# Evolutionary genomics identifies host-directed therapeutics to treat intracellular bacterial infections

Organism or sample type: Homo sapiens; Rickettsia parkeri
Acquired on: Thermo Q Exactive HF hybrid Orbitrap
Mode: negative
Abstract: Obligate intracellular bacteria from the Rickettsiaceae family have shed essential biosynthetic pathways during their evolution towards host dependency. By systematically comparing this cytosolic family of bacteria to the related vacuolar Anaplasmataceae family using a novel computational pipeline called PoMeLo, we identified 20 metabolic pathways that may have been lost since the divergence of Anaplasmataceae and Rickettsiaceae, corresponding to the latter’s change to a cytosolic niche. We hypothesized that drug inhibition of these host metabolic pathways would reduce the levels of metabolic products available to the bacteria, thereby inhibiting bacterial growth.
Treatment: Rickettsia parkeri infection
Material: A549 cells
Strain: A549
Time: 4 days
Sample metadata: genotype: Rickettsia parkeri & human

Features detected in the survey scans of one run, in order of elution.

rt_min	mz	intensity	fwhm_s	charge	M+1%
3.47	101.0244	1.1e5	105	-	-
3.47	405.0170	1.1e5	7	-	-
3.47	299.0555	1.1e5	13	-	-
3.47	351.0085	1.0e5	6	-	-
3.47	94.0490	9.5e4	5	-	-
3.47	233.9469	9.0e4	6	-	-
3.48	232.9754	7.7e5	17	-	-
3.48	157.0117	6.6e5	21	-	-
3.48	244.9682	2.7e5	9	-	-
3.48	335.0920	1.4e5	7	-	-
3.48	96.9600	1.1e5	7	-	-
3.48	211.0088	9.6e4	5	-	-
3.48	437.0234	9.4e4	5	-	-
3.48	178.0376	9.3e4	11	-	-
3.49	227.0673	9.3e5	9	-	-
3.49	323.0064	2.6e5	13	-	-
3.49	88.0040	1.2e5	24	-	-
3.49	217.0651	9.6e4	14	-	-
3.49	192.9980	2.1e5	19	-	-
3.49	135.0299	1.9e5	14	-	-
3.50	93.0458	1.1e6	10	-	-
3.50	187.0880	3.6e5	14	-	-
3.51	217.0120	2.8e5	18	-	-
3.51	174.0018	1.5e5	12	-	-
3.51	72.9931	1.4e5	17	-	-
3.51	137.0059	1.0e5	7	-	-
3.51	358.9952	1.0e5	18	-	-
3.51	213.8892	9.3e5	24	-	-
3.51	179.0560	8.5e5	12	-	-
3.51	87.0088	6.6e5	19	-	-
3.51	146.9829	5.0e5	19	-	-
3.51	138.0389	4.6e5	9	-	-
3.51	231.9675	3.5e5	16	-	-
3.51	153.0668	2.2e5	11	-	-
3.51	230.0524	1.3e5	16	-	-
3.51	268.9521	1.3e5	17	-	-
3.51	288.9858	1.2e5	7	-	-
3.51	303.0700	1.2e5	13	-	-
3.52	189.0460	3.6e5	12	-	-
3.52	229.9523	2.6e5	17	-	-
3.52	89.2617	2.1e5	6	-	-
3.52	71.0138	1.7e5	17	-	-
3.52	88.7881	1.6e5	7	-	-
3.52	325.0089	1.0e5	16	-	-
3.53	148.9799	1.9e5	19	-	-
3.54	187.0907	2.8e5	8	-	-
3.54	186.9970	2.6e5	5	-	-
3.54	200.9981	1.3e5	18	-	-
3.55	144.9593	2.2e5	19	-	-
3.55	133.0506	2.0e5	13	-	-
3.55	127.0011	2.0e5	23	-	-
3.55	118.9924	1.4e5	22	-	-
3.55	102.9568	1.1e5	5	-	-
3.56	173.0122	9.4e4	9	-	-
3.57	127.8702	1.2e5	24	-	-
3.57	238.0071	1.1e5	12	-	-
3.57	115.0436	9.7e4	11	-	-
3.57	279.0680	1.5e5	9	-	-
3.57	319.0023	1.2e5	40	-	-
3.57	274.9960	9.9e4	27	-	-
3.59	134.0306	2.2e5	18	-	-
3.59	168.0666	1.4e5	7	-	-
3.60	182.0539	1.9e5	11	-	-
3.61	125.0010	2.8e5	17	-	-
3.61	187.0493	2.3e5	7	-	-
3.61	405.0170	1.1e5	32	-	-
3.61	339.0084	1.0e5	18	-	-
3.61	211.0087	9.8e4	8	-	-
3.61	337.0298	9.6e4	15	-	-
3.62	214.8971	1.2e5	19	-	-
3.63	178.9203	5.4e5	19	-	-
3.64	249.8659	1.6e5	21	-	-
3.64	326.9887	1.1e5	5	-	-
3.65	96.9695	1.2e5	15	-	-
3.66	244.9854	1.1e5	17	-	-
3.66	281.0367	2.0e5	12	-	-
3.66	203.0496	2.0e5	47	-	-
3.66	251.8629	1.5e5	21	-	-
3.66	211.0723	1.1e5	9	-	-
3.66	250.9949	1.0e5	22	-	-
3.67	144.0301	1.4e5	15	-	-
3.68	227.0597	1.0e5	10	-	-
3.69	92.9279	1.8e5	12	-	-
3.69	185.0121	1.6e5	16	-	-
3.69	217.8832	1.0e5	22	-	-
3.69	187.0905	9.6e4	7	-	-
3.69	269.0181	1.5e5	12	-	-
3.69	119.9469	1.3e5	34	-	-
3.69	233.9467	9.1e4	12	-	-
3.70	199.0724	3.4e5	11	-	-
3.70	132.9234	1.1e5	33	-	-
3.71	185.0567	5.1e5	12	-	-
3.71	321.0762	2.0e5	15	-	-
3.73	99.0087	5.8e5	2	-	-
3.73	90.9873	2.3e5	15	-	-
3.73	294.0403	2.0e5	12	-	-
3.76	73.0295	1.1e6	3	-	-
3.76	229.0330	4.9e5	11	1	9
3.76	260.9703	3.9e5	17	-	-
3.76	189.8580	3.7e5	41	-	-
